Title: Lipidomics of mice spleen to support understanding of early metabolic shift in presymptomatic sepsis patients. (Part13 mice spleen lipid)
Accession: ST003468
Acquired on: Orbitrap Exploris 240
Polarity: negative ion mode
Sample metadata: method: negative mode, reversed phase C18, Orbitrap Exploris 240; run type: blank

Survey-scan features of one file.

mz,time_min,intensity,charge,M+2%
212.911,20.82,1.3e5,-,-
663.846,20.82,8.0e4,-,-
425.865,20.82,6.1e4,-,-
367.906,20.90,2.0e5,-,-
376.903,20.90,8.4e4,-,-
240.929,20.93,1.1e5,-,-
526.855,20.95,6.8e4,-,-
571.869,20.96,6.2e4,-,-
570.837,20.96,5.8e4,-,-
374.906,20.97,2.5e5,-,-
568.840,20.97,9.4e4,-,-
284.924,20.97,6.7e4,-,-
238.932,20.98,3.0e5,-,-
442.894,20.98,2.4e5,-,-
503.881,20.98,1.2e5,-,-
512.878,20.98,8.4e4,-,-
636.827,20.98,7.8e4,-,-
704.814,20.98,7.6e4,-,-
633.822,20.98,7.3e4,-,-
354.909,20.98,6.9e4,-,-
837.784,20.98,6.6e4,-,-
716.841,20.98,6.1e4,-,-
840.787,20.98,6.1e4,-,-
578.869,20.99,2.8e5,-,-
510.881,20.99,2.6e5,-,-
714.843,20.99,2.5e5,-,-
646.856,20.99,2.4e5,-,-
605.888,20.99,1.5e5,-,-
217.865,20.99,1.3e5,-,-
352.912,20.99,1.1e5,-,-
918.804,20.99,1.0e5,-,-
317.951,20.99,1.0e5,-,-
444.891,20.99,9.8e4,-,-
624.861,20.99,9.7e4,-,-
410.812,20.99,9.3e4,-,-
741.861,20.99,8.9e4,-,-
303.913,20.99,7.9e4,-,-
799.820,20.99,7.1e4,-,-
701.810,20.99,6.5e4,-,-
420.899,20.99,6.2e4,-,-
507.875,21.01,2.7e5,-,-
575.863,21.01,2.5e5,-,-
711.838,21.01,1.9e5,-,-
779.824,21.01,1.9e5,-,-
782.830,21.01,1.6e5,-,-
847.812,21.01,1.6e5,-,-
488.828,21.01,1.3e5,-,-
556.815,21.01,1.2e5,-,-
594.844,21.01,1.2e5,-,-
648.852,21.01,1.1e5,-,-
379.931,21.01,1.1e5,-,-
640.840,21.01,1.0e5,-,-
673.874,21.01,9.4e4,-,-
773.808,21.01,7.6e4,-,-
896.808,21.01,7.1e4,-,-
612.896,21.01,7.0e4,-,-
983.787,21.01,7.0e4,-,-
909.783,21.01,6.7e4,-,-
311.944,21.01,6.6e4,-,-
488.887,21.01,6.6e4,-,-
556.874,21.01,6.5e4,-,-
553.873,21.01,6.5e4,-,-
384.935,21.02,1.2e6,1,4
371.901,21.02,4.7e5,-,-
566.903,21.02,3.8e5,1,20
439.888,21.02,3.7e5,-,-
203.087,21.02,3.2e5,-,-
770.864,21.02,2.8e5,1,-
702.877,21.02,2.8e5,1,20
643.850,21.02,2.6e5,-,-
922.816,21.02,2.3e5,-,-
838.852,21.02,2.2e5,-,-
928.835,21.02,1.9e5,-,-
850.817,21.02,1.5e5,-,-
906.840,21.02,1.4e5,-,-
730.822,21.02,1.4e5,-,-
866.796,21.02,1.3e5,-,-
915.798,21.02,1.3e5,-,-
844.801,21.02,1.2e5,1,-
662.833,21.02,1.2e5,-,-
689.846,21.02,1.1e5,-,-
809.847,21.02,1.1e5,-,-
1064.809,21.02,1.1e5,-,-
757.833,21.02,1.0e5,-,-
727.811,21.02,1.0e5,-,-
760.835,21.02,9.9e4,-,-
408.933,21.02,9.9e4,-,-
973.760,21.02,9.6e4,-,-
974.826,21.02,9.4e4,-,-
621.859,21.02,9.3e4,-,-
580.866,21.02,9.1e4,-,-
863.785,21.02,8.8e4,-,-
841.794,21.02,8.3e4,-,-
402.885,21.02,8.0e4,-,-
705.820,21.02,7.4e4,-,-
931.774,21.02,7.1e4,-,-
852.817,21.02,6.4e4,-,-
1028.770,21.02,6.4e4,-,-
784.829,21.02,6.4e4,-,-
964.799,21.02,6.2e4,-,-
